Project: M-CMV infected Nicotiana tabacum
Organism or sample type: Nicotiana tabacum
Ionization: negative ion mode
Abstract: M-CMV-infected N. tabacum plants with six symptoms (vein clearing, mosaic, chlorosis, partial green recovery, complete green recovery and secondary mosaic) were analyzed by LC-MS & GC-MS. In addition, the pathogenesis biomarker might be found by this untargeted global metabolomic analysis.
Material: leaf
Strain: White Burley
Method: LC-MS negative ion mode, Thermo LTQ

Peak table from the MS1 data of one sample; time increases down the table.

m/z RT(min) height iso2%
425.2 2.83 1.7e3 -
767.1 2.83 1.4e3 21
401.1 2.84 4.0e3 -
389.2 2.84 2.9e3 -
474.3 2.84 8.6e2 -
395.1 2.85 2.8e3 -
200.1 2.85 2.4e3 -
355.0 2.85 1.2e3 -
394.4 2.85 8.0e2 -
114.1 2.86 5.3e3 -
472.8 2.86 4.7e3 -
303.2 2.86 3.0e3 -
247.1 2.86 2.8e3 -
313.2 2.86 2.4e3 -
263.2 2.86 1.7e3 -
373.3 2.86 1.6e3 -
807.3 2.86 1.1e3 -
479.4 2.86 1.0e3 -
430.2 2.86 8.7e2 -
498.8 2.87 5.0e3 -
254.2 2.87 3.3e3 -
90.2 2.87 2.4e3 -
413.1 2.87 1.2e3 -
435.2 2.87 1.2e3 -
455.2 2.87 1.2e3 -
802.2 2.87 8.5e2 -
391.3 2.87 8.3e2 -
495.4 2.87 7.5e2 -
295.1 2.88 1.5e3 -
314.3 2.88 9.7e2 -
649.3 2.88 8.1e2 -
414.3 2.88 1.5e3 -
326.2 2.88 7.3e2 -
431.1 2.89 2.8e3 -
229.1 2.89 1.9e3 -
388.2 2.89 1.4e3 -
205.1 2.90 2.4e3 -
160.2 2.90 1.3e3 -
82.3 2.90 7.9e2 -
296.1 2.91 2.0e3 -
708.3 2.91 1.1e3 -
206.3 2.91 1.1e3 -
319.3 2.91 1.1e3 -
663.3 2.91 9.7e2 -
333.2 2.91 9.1e2 -
228.2 2.91 8.9e2 -
320.2 2.91 7.3e2 -
387.2 2.92 6.1e3 -
482.1 2.92 6.0e3 -
405.3 2.92 2.5e3 -
497.0 2.92 2.0e3 -
300.2 2.92 1.6e3 -
343.0 2.92 1.5e3 -
721.3 2.92 1.1e3 -
258.2 2.92 1.0e3 -
377.3 2.92 1.0e3 -
587.1 2.92 9.9e2 -
188.2 2.92 9.6e2 -
429.1 2.92 9.6e2 -
248.2 2.92 8.7e2 -
641.2 2.92 8.4e2 -
503.2 2.92 7.8e2 -
334.3 2.92 7.5e2 -
494.9 2.92 4.0e3 -
284.1 2.92 3.6e3 -
439.2 2.92 3.4e3 -
385.2 2.92 2.4e3 -
415.3 2.92 2.3e3 -
484.1 2.92 2.1e3 -
493.3 2.92 1.8e3 -
379.3 2.92 1.8e3 -
630.2 2.92 1.7e3 -
451.1 2.92 1.6e3 -
363.3 2.92 1.4e3 -
298.2 2.92 1.4e3 -
257.2 2.92 1.2e3 -
626.1 2.92 1.1e3 -
542.3 2.92 9.5e2 -
529.0 2.92 9.3e2 -
260.1 2.92 9.2e2 -
434.6 2.92 9.2e2 -
381.3 2.92 9.0e2 -
505.2 2.92 8.7e2 -
364.2 2.92 7.9e2 -
437.2 2.93 6.1e3 -
234.1 2.93 5.6e3 -
823.1 2.93 5.1e3 -
636.2 2.93 4.9e3 -
236.1 2.93 2.7e3 -
843.0 2.93 2.6e3 -
235.1 2.93 2.6e3 -
447.2 2.93 1.8e3 -
638.2 2.93 1.6e3 -
261.1 2.93 1.5e3 -
642.1 2.93 1.4e3 -
464.2 2.93 1.3e3 -
856.1 2.93 1.2e3 -
285.1 2.93 1.2e3 -
643.1 2.93 1.2e3 -
498.6 2.93 9.6e2 -
424.2 2.93 8.7e2 -
732.4 2.93 8.6e2 -
570.1 2.93 8.4e2 -
615.5 2.93 8.2e2 -
694.4 2.93 7.9e2 -
539.2 2.93 7.2e2 -
820.3 2.94 6.5e3 -
622.2 2.94 5.2e3 27
819.0 2.94 5.2e3 -
245.9 2.94 4.2e3 -
634.2 2.94 3.6e3 -
841.1 2.94 3.3e3 -
378.2 2.94 2.6e3 -
839.1 2.94 2.2e3 -
361.3 2.94 2.1e3 -
640.2 2.94 1.7e3 -
233.4 2.94 1.5e3 -
433.3 2.94 1.2e3 -
849.9 2.94 1.2e3 -
384.2 2.94 1.1e3 -
858.3 2.94 1.1e3 -
693.3 2.94 9.8e2 -
632.0 2.94 9.6e2 -
536.3 2.94 8.8e2 -
328.4 2.94 8.4e2 -
335.2 2.94 7.2e2 -
330.1 2.94 4.4e3 -
313.1 2.94 3.1e3 -
305.2 2.94 3.0e3 -
331.3 2.94 2.5e3 -
347.3 2.94 1.8e3 -
215.2 2.94 1.5e3 -
440.3 2.94 1.3e3 -
607.3 2.94 1.2e3 -
457.3 2.94 1.1e3 -
322.3 2.94 9.1e2 -
655.9 2.94 8.2e2 -
614.5 2.94 8.1e2 -
373.7 2.94 7.7e2 -
690.4 2.94 7.5e2 -
312.3 2.94 7.4e2 -
288.1 2.94 7.1e2 -
368.3 2.94 7.1e2 -
467.3 2.95 3.6e3 -
332.1 2.95 2.2e3 -
286.2 2.95 2.2e3 -
272.1 2.95 1.5e3 -
515.2 2.95 1.2e3 -
380.2 2.95 1.2e3 -
307.3 2.95 9.4e2 -
546.3 2.95 7.4e2 -
452.3 2.95 7.2e2 -
90.2 2.96 3.1e3 -
837.2 2.96 2.6e3 -
160.4 2.96 2.3e3 -
462.6 2.96 7.1e2 -
593.3 2.97 3.8e3 14
414.3 2.97 3.1e3 -
563.3 2.97 1.2e3 -
566.3 2.97 9.2e2 -
499.1 2.98 6.5e3 12
855.3 2.98 5.0e3 -
519.0 2.98 2.2e3 -
455.2 2.98 1.0e3 -
463.3 2.98 8.9e2 -
265.2 2.98 8.7e2 -
340.3 2.98 8.5e2 -
490.4 2.98 7.6e2 -
341.3 2.99 2.9e3 -
362.2 2.99 1.1e3 -
907.1 2.99 8.6e2 -
480.5 2.99 8.5e2 -
331.1 3.00 4.0e3 -
481.2 3.00 3.6e3 -
250.3 3.00 3.0e3 -
360.2 3.00 2.4e3 -
352.3 3.00 1.4e3 -
366.3 3.00 1.0e3 -
248.2 3.00 7.2e2 -
449.2 3.01 5.9e3 -
329.0 3.01 3.2e3 -
411.2 3.01 2.3e3 -
370.2 3.01 9.5e2 -
417.2 3.01 9.1e2 -
714.4 3.01 7.8e2 -
291.2 3.01 7.5e2 -
224.2 3.02 2.6e3 -
330.2 3.02 1.7e3 -
375.2 3.02 8.5e2 -
227.1 3.03 6.0e3 -
205.2 3.03 2.8e3 -
477.3 3.03 1.7e3 -
719.3 3.03 9.7e2 -
738.1 3.03 9.3e2 -
358.4 3.03 8.1e2 -
189.0 3.04 2.9e3 -
621.2 3.04 1.6e3 -
197.2 3.04 1.4e3 -
273.1 3.04 1.0e3 -
192.3 3.04 9.8e2 -
